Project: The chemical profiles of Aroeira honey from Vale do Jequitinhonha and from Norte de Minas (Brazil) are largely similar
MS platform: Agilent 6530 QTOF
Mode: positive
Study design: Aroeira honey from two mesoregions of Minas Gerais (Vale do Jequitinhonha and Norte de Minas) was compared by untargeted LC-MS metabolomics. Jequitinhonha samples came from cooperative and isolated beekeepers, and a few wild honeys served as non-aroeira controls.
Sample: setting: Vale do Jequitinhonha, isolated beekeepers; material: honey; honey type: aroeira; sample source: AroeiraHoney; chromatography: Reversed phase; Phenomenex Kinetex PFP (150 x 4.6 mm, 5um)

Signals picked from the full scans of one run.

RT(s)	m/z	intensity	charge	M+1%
163	283.037	1.1e3	-	-
163	469.062	1.0e3	-	-
164	397.040	3.3e3	-	-
164	707.218	2.1e3	-	-
164	921.217	1.5e3	-	-
164	198.081	1.3e3	-	-
164	453.095	1.2e3	-	-
164	309.014	1.1e3	-	-
164	723.185	1.0e3	-	-
164	350.074	1.0e3	-	-
164	156.021	1.0e3	-	-
164	219.018	3.0e3	-	-
164	295.012	2.4e3	-	-
164	233.125	2.3e3	-	-
164	158.081	2.1e3	-	-
164	241.029	2.1e3	-	-
164	280.093	2.1e3	-	-
164	173.030	1.9e3	-	-
164	183.050	1.9e3	-	-
164	370.081	1.5e3	-	-
164	284.998	1.3e3	-	-
164	821.159	1.0e3	-	-
164	206.980	1.0e3	-	-
164	114.066	1.0e3	-	-
165	234.990	3.6e3	-	-
165	261.029	3.4e3	-	-
165	114.948	3.3e3	-	-
165	161.027	2.5e3	-	-
165	321.050	2.2e3	-	-
165	182.535	1.7e3	-	-
165	243.016	1.6e3	-	-
165	211.018	1.6e3	-	-
165	759.162	1.6e3	-	-
165	351.067	1.5e3	-	-
165	156.959	1.5e3	-	-
165	137.016	1.3e3	-	-
165	336.098	1.2e3	-	-
165	221.030	1.1e3	-	-
165	196.095	9.8e2	-	-
165	259.115	9.5e2	-	-
